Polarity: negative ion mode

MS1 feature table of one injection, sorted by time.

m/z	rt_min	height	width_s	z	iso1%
195.813	12.59	1.5e1	9	-	-
486.298	12.60	1.5e1	3	-	-
145.927	12.60	8.1e0	4	-	-
293.185	12.60	8.1e0	5	-	-
187.849	12.60	6.1e0	4	-	-
205.840	12.60	5.5e0	6	-	-
126.928	12.60	3.0e0	7	-	-
405.265	12.61	1.5e1	3	-	-
136.897	12.61	1.4e1	2	-	-
102.948	12.63	2.3e1	21	-	-
114.934	12.63	1.3e1	3	-	-
112.982	12.63	9.2e0	4	-	-
189.856	12.63	9.1e0	5	-	-
162.839	12.64	1.5e1	9	-	-
183.016	12.64	1.0e1	5	-	-
169.887	12.64	5.1e0	5	-	-
153.874	12.65	8.1e0	4	-	-
168.836	12.66	1.4e1	4	-	-
312.170	12.66	1.0e1	4	-	-
297.803	12.66	7.1e0	5	-	-
135.899	12.66	6.5e0	4	-	-
144.924	12.67	1.6e1	7	-	-
164.837	12.68	8.1e0	6	-	-
141.869	12.68	7.1e0	7	-	-
132.904	12.68	5.1e0	6	-	-
206.967	12.68	1.2e1	5	-	-
183.008	12.68	7.1e0	4	-	-
118.989	12.68	5.1e0	9	-	-
114.932	12.69	1.4e1	5	-	-
161.865	12.69	1.1e1	7	-	-
207.834	12.69	8.8e0	4	-	-
178.978	12.69	8.7e0	9	-	-
159.872	12.69	8.1e0	5	-	-
125.926	12.70	2.4e1	6	-	-
187.983	12.70	4.8e0	4	-	-
137.011	12.71	2.5e1	4	-	-
145.924	12.72	8.0e0	4	-	-
162.842	12.74	1.4e1	5	-	-
290.773	12.74	5.1e0	4	-	-
168.844	12.74	1.2e1	6	-	-
199.808	12.75	1.3e1	5	-	-
146.941	12.75	9.2e0	4	-	-
103.921	12.75	9.1e0	4	-	-
197.860	12.75	5.1e0	5	-	-
234.801	12.76	3.0e0	5	-	-
339.201	12.77	8.1e0	4	-	-
152.899	12.77	3.3e0	3	-	-
161.874	12.78	1.1e1	4	-	-
180.867	12.78	1.0e1	2	-	-
114.937	12.79	2.3e1	8	-	-
160.846	12.79	2.1e1	3	-	-
170.834	12.79	1.9e1	7	-	-
144.921	12.79	1.3e1	4	-	-
206.980	12.79	8.1e0	6	-	-
518.980	12.79	7.0e0	7	-	-
199.797	12.79	6.1e0	5	-	-
125.873	12.80	1.7e1	5	-	-
112.981	12.80	1.0e1	9	-	-
157.863	12.80	7.1e0	3	-	-
405.267	12.81	1.8e1	9	-	-
136.896	12.81	1.6e1	9	-	-
101.930	12.81	1.2e1	6	-	-
162.837	12.82	1.1e1	4	-	-
178.980	12.82	8.1e0	6	-	-
155.868	12.83	9.1e0	4	-	-
174.824	12.84	1.2e1	4	-	-
189.863	12.84	1.1e1	8	-	-
144.923	12.84	1.3e1	5	-	-
112.986	12.86	1.6e1	7	-	-
146.939	12.87	1.0e1	4	-	-
173.872	12.88	1.4e1	2	-	-
309.182	12.88	1.3e1	5	-	-
206.969	12.88	1.2e1	7	-	-
429.813	12.89	5.1e0	8	-	-
486.283	12.90	2.1e1	2	-	-
309.174	12.90	1.7e1	9	-	-
312.175	12.90	9.1e0	7	-	-
141.869	12.90	8.1e0	13	-	-
199.807	12.90	6.1e0	5	-	-
118.926	12.90	2.0e1	5	-	-
313.178	12.91	6.1e0	3	-	-
250.149	12.91	5.1e0	4	-	-
125.927	12.92	2.4e1	6	-	-
127.871	12.92	1.3e1	9	-	-
187.851	12.93	8.1e0	4	-	-
170.875	12.93	3.1e0	4	-	-
486.292	12.94	1.6e1	4	-	-
153.872	12.94	7.1e0	4	-	-
216.857	12.95	1.5e1	7	-	-
119.000	12.95	4.1e0	4	-	-
162.842	12.95	1.1e1	6	-	-
174.830	12.97	9.1e0	8	-	-
199.852	12.98	2.6e1	10	-	-
405.271	13.00	2.3e1	7	-	-
114.931	13.00	1.2e1	10	-	-
145.924	13.00	9.0e0	6	-	-
263.165	13.01	1.9e1	6	-	-
172.828	13.01	1.7e1	6	-	-
101.931	13.01	1.4e1	6	-	-
195.804	13.01	9.1e0	5	-	-
162.989	13.01	6.1e0	2	-	-
200.861	13.02	1.9e1	4	-	-
293.177	13.02	7.1e0	5	-	-
158.933	13.02	6.1e0	4	-	-
205.836	13.02	4.3e0	3	-	-
170.837	13.04	2.9e1	10	-	-
163.865	13.06	9.2e0	3	-	-
144.922	13.06	1.1e1	3	-	-
128.924	13.07	8.1e0	4	-	-
206.972	13.08	8.1e0	6	-	-
299.262	13.09	8.1e0	4	-	-
137.008	13.10	2.8e1	10	-	-
114.936	13.10	2.0e1	8	-	-
183.016	13.10	8.1e0	10	-	-
188.852	13.10	5.1e0	3	-	-
169.897	13.10	4.1e0	4	-	-
216.853	13.11	1.1e1	5	-	-
421.232	13.12	6.4e0	6	-	-
199.856	13.13	2.1e1	6	-	-
184.870	13.13	9.1e0	4	-	-
180.866	13.14	7.2e0	3	-	-
178.980	13.14	6.8e0	3	-	-
132.866	13.14	5.1e0	3	-	-
207.832	13.15	8.1e0	4	-	-
172.830	13.16	2.2e1	7	-	-
311.169	13.17	3.0e1	6	-	-
123.907	13.17	8.1e0	9	-	-
197.856	13.17	8.7e0	6	-	-
339.198	13.17	8.1e0	2	-	-
168.989	13.17	5.1e0	3	-	-
112.984	13.18	1.2e1	6	-	-
128.928	13.18	8.8e0	6	-	-
137.011	13.19	2.4e1	6	-	-
325.178	13.19	1.2e1	5	-	-
486.286	13.20	2.3e1	2	-	-
172.867	13.21	1.5e1	3	-	-
101.932	13.21	8.4e0	7	-	-
187.852	13.21	7.7e0	7	-	-
118.996	13.22	7.1e0	6	-	-
265.150	13.22	6.1e0	2	-	-
127.866	13.22	5.1e0	6	-	-
451.323	13.22	4.2e0	5	-	-
125.927	13.23	2.8e1	22	-	-
263.164	13.23	2.2e1	6	-	-
144.926	13.23	1.6e1	3	-	-
178.980	13.23	4.1e0	3	-	-
160.845	13.23	1.1e1	6	-	-
170.833	13.25	2.3e1	8	-	-
173.865	13.25	6.8e0	5	-	-
206.828	13.25	6.1e0	4	-	-
157.864	13.25	4.1e0	4	-	-
405.266	13.26	2.3e1	13	-	-
159.871	13.26	8.1e0	4	-	-
197.810	13.27	1.2e1	7	-	-
104.929	13.27	8.1e0	3	-	-
101.933	13.28	1.8e1	8	-	-
137.012	13.28	2.7e1	7	-	-
287.778	13.28	4.1e0	4	-	-
343.712	13.28	3.0e0	5	-	-
144.921	13.29	2.6e1	12	-	-
178.864	13.29	5.9e0	7	-	-
169.862	13.29	3.0e0	5	-	-
199.853	13.31	2.6e1	14	-	-
127.944	13.31	3.0e0	4	-	-
344.853	13.32	4.1e0	2	-	-
127.907	13.32	3.0e0	6	-	-
123.901	13.33	6.1e0	3	-	-
136.892	13.34	1.7e1	5	-	-
162.839	13.34	8.1e0	7	-	-
146.946	13.34	6.1e0	4	-	-
182.866	13.34	4.1e0	9	-	-
232.827	13.34	6.1e0	3	-	-
172.831	13.35	1.9e1	8	-	-
178.977	13.35	7.7e0	6	-	-
234.821	13.35	7.4e0	5	-	-
118.933	13.36	1.4e1	10	-	-
197.808	13.36	1.0e1	5	-	-
208.828	13.37	1.1e1	7	-	-
125.873	13.37	1.0e1	5	-	-
153.874	13.38	5.1e0	6	-	-
114.933	13.39	1.8e1	4	-	-
472.210	13.39	3.0e0	4	-	-
183.013	13.39	1.1e1	5	-	-
293.179	13.39	1.1e1	3	-	-
119.914	13.39	5.1e0	6	-	-
174.873	13.40	1.3e1	4	-	-
170.836	13.41	2.3e1	4	-	-
405.267	13.42	2.0e1	6	-	-
173.874	13.43	9.1e0	8	-	-
161.863	13.43	8.8e0	4	-	-
145.934	13.43	7.1e0	6	-	-
101.932	13.44	1.6e1	5	-	-
103.920	13.44	6.4e0	29	-	-
176.858	13.45	7.1e0	7	-	-
155.862	13.45	5.1e0	4	-	-
176.832	13.45	5.1e0	5	-	-
112.985	13.46	1.0e1	4	-	-
160.842	13.47	1.5e1	5	-	-
118.987	13.47	6.7e0	6	-	-
368.978	13.47	4.1e0	3	-	-
138.893	13.49	5.1e0	3	-	-
716.498	13.49	5.1e0	3	-	-
125.875	13.50	1.2e1	5	-	-
145.931	13.50	7.9e0	4	-	-
162.840	13.50	1.3e1	2	-	-
201.864	13.50	4.1e0	4	-	-
137.008	13.51	2.6e1	11	-	-
199.853	13.51	2.3e1	3	-	-
174.866	13.51	1.8e1	4	-	-
1047.301	13.51	5.1e0	3	-	-
125.870	13.52	1.0e1	5	-	-
270.866	13.52	7.1e0	4	-	-
144.924	13.53	2.1e1	6	-	-
311.162	13.53	1.8e1	4	-	-
112.987	13.54	1.1e1	6	-	-
195.814	13.54	9.1e0	4	-	-
160.839	13.54	8.1e0	7	-	-
168.838	13.55	1.7e1	9	-	-
118.928	13.55	1.4e1	8	-	-
102.949	13.56	9.2e0	5	-	-
287.779	13.56	5.1e0	5	-	-
188.899	13.56	4.2e0	3	-	-
265.142	13.56	4.1e0	3	-	-
127.872	13.57	7.2e0	5	-	-
104.929	13.58	5.1e0	7	-	-
176.836	13.59	6.8e0	3	-	-
451.318	13.59	5.1e0	6	-	-
153.873	13.60	1.1e1	4	-	-
178.978	13.61	5.1e0	8	-	-
173.864	13.61	8.1e0	5	-	-
174.832	13.62	1.1e1	4	-	-
144.921	13.64	2.0e1	8	-	-
168.842	13.64	1.4e1	3	-	-
777.536	13.65	6.0e0	4	-	-
109.939	13.65	4.1e0	5	-	-
195.808	13.66	8.1e0	7	-	-
206.975	13.67	6.1e0	5	-	-
145.928	13.67	6.1e0	8	-	-
199.794	13.67	4.1e0	6	-	-
114.936	13.68	1.8e1	11	-	-
113.927	13.68	1.2e1	25	-	-
136.891	13.69	2.3e1	8	-	-
670.598	13.70	5.1e0	3	-	-
194.828	13.70	4.1e0	5	-	-
144.924	13.71	2.1e1	4	-	-
103.917	13.71	5.1e0	6	-	-
136.895	13.73	2.2e1	3	-	-
102.937	13.73	1.3e1	3	-	-
168.837	13.74	1.4e1	5	-	-
174.828	13.74	9.9e0	5	-	-
897.495	13.74	4.1e0	6	-	-
707.496	13.74	4.1e0	3	-	-
112.986	13.75	1.3e1	10	-	-
197.859	13.75	9.0e0	6	-	-
300.876	13.75	8.1e0	4	-	-
276.788	13.75	4.1e0	2	-	-
172.831	13.76	1.5e1	5	-	-
123.906	13.76	9.1e0	5	-	-
135.901	13.76	6.1e0	4	-	-
137.895	13.76	4.6e0	6	-	-
118.019	13.77	3.0e0	3	-	-
405.266	13.78	2.1e1	5	-	-
162.985	13.78	7.8e0	8	-	-
199.850	13.78	3.1e1	5	-	-
144.921	13.78	2.4e1	6	-	-
270.858	13.78	8.3e0	4	-	-
183.858	13.78	7.1e0	7	-	-
118.928	13.81	1.4e1	2	-	-
118.901	13.81	9.0e0	10	-	-
162.837	13.82	8.1e0	4	-	-
200.854	13.83	2.1e1	9	-	-
114.934	13.83	1.9e1	7	-	-
272.788	13.83	1.0e1	5	-	-
465.324	13.83	6.1e0	5	-	-
218.829	13.83	6.1e0	3	-	-
188.877	13.83	4.1e0	3	-	-
137.009	13.84	2.0e1	4	-	-
102.933	13.84	1.4e1	4	-	-
637.146	13.84	6.1e0	4	-	-
118.931	13.85	1.8e1	6	-	-
176.857	13.85	8.1e0	3	-	-
161.869	13.86	9.1e0	4	-	-
125.876	13.86	7.1e0	7	-	-
208.813	13.86	6.1e0	4	-	-
132.866	13.86	5.1e0	5	-	-
174.861	13.87	2.0e1	5	-	-
241.785	13.87	5.9e0	4	-	-
159.870	13.87	5.9e0	3	-	-
199.849	13.88	2.5e1	4	-	-
118.901	13.88	6.9e0	4	-	-
195.808	13.89	6.2e0	4	-	-
178.981	13.89	4.1e0	6	-	-
216.852	13.89	1.8e1	8	-	-
405.254	13.89	1.4e1	5	-	-
191.857	13.89	8.0e0	4	-	-
114.938	13.90	2.1e1	13	-	-
725.495	13.90	3.0e0	4	-	-
136.894	13.91	2.7e1	7	-	-
274.781	13.91	6.1e0	6	-	-
276.791	13.91	4.1e0	4	-	-
113.921	13.92	7.1e0	4	-	-
405.269	13.93	2.2e1	10	-	-
155.873	13.93	5.1e0	4	-	-
228.856	13.93	3.0e0	6	-	-
125.928	13.94	2.9e1	23	-	-
421.214	13.94	9.3e0	3	-	-
210.821	13.94	8.1e0	2	-	-
518.966	13.94	3.0e0	5	-	-
168.840	13.94	1.4e1	5	-	-
401.791	13.96	4.1e0	4	-	-
113.925	13.97	2.0e1	7	-	-
123.906	13.98	7.1e0	7	-	-
429.815	13.98	5.1e0	5	-	-
104.935	13.98	3.0e0	4	-	-
172.831	13.99	2.2e1	6	-	-
183.851	13.99	8.1e0	3	-	-
136.892	13.99	2.5e1	18	-	-
200.853	13.99	2.3e1	8	-	-
270.863	14.00	7.1e0	8	-	-
637.147	14.00	4.2e0	6	-	-
274.791	14.01	9.6e0	5	-	-
183.021	14.01	8.1e0	5	-	-
325.188	14.02	2.6e1	5	-	-
208.826	14.02	1.0e1	5	-	-
159.876	14.02	8.1e0	5	-	-
199.855	14.03	2.9e1	5	-	-
127.871	14.03	5.1e0	4	-	-
118.899	14.05	9.1e0	5	-	-
144.922	14.05	2.5e1	13	-	-
102.931	14.05	1.8e1	3	-	-
195.824	14.05	5.1e0	6	-	-
170.834	14.06	2.3e1	10	-	-
174.864	14.06	2.0e1	14	-	-
293.177	14.06	1.4e1	3	-	-
112.989	14.07	1.4e1	4	-	-
145.923	14.07	7.1e0	7	-	-
187.938	14.07	4.1e0	4	-	-
405.275	14.09	2.1e1	6	-	-
160.842	14.09	1.2e1	5	-	-
102.947	14.09	7.1e0	4	-	-
174.830	14.11	1.1e1	5	-	-
137.013	14.12	1.5e1	7	-	-
101.928	14.12	1.3e1	7	-	-
159.870	14.13	9.1e0	3	-	-
180.858	14.14	9.1e0	3	-	-
326.189	14.15	1.0e1	4	-	-
234.822	14.15	1.0e1	3	-	-
162.836	14.15	6.6e0	5	-	-
114.934	14.16	2.2e1	4	-	-
146.933	14.16	1.0e1	4	-	-
272.792	14.16	8.1e0	4	-	-
178.858	14.16	7.1e0	5	-	-
405.272	14.17	2.2e1	4	-	-
102.933	14.17	1.3e1	4	-	-
170.832	14.18	1.9e1	3	-	-
200.856	14.19	2.2e1	4	-	-
161.864	14.20	1.2e1	5	-	-
168.836	14.21	1.4e1	9	-	-
172.870	14.21	1.1e1	5	-	-
102.948	14.22	1.8e1	4	-	-
101.931	14.23	2.0e1	7	-	-
125.926	14.24	2.7e1	11	-	-
234.813	14.24	1.1e1	6	-	-
118.929	14.26	1.7e1	12	-	-
136.891	14.27	2.7e1	7	-	-
102.928	14.27	8.7e0	4	-	-
114.939	14.31	2.1e1	11	-	-
170.840	14.31	1.4e1	4	-	-
321.219	14.31	7.1e0	3	-	-
137.006	14.32	1.8e1	6	-	-
126.932	14.32	7.1e0	6	-	-
125.875	14.32	4.3e0	5	-	-
102.934	14.33	1.1e1	3	-	-
197.806	14.33	5.1e0	5	-	-
270.866	14.34	9.1e0	6	-	-
174.861	14.35	2.6e1	11	-	-
125.927	14.36	2.8e1	6	-	-
486.293	14.36	5.5e0	3	-	-
113.927	14.37	1.8e1	8	-	-
397.211	14.37	6.1e0	5	-	-
405.271	14.38	2.6e1	7	-	-
174.864	14.38	2.3e1	7	-	-
168.841	14.38	1.0e1	7	-	-
200.859	14.38	2.9e1	5	-	-
172.864	14.40	1.1e1	4	-	-
119.903	14.40	5.0e0	4	-	-
144.921	14.41	2.7e1	13	-	-
486.280	14.41	1.2e1	4	-	-
102.938	14.42	2.0e1	4	-	-
118.928	14.42	1.6e1	7	-	-
138.889	14.42	5.1e0	3	-	-
176.862	14.43	7.1e0	3	-	-
321.209	14.43	7.1e0	5	-	-
137.011	14.44	1.6e1	7	-	-
101.933	14.45	1.5e1	4	-	-
172.833	14.46	1.7e1	7	-	-
120.899	14.46	6.7e0	5	-	-
197.811	14.46	6.1e0	5	-	-
132.872	14.47	1.0e1	4	-	-
176.855	14.48	1.2e1	5	-	-
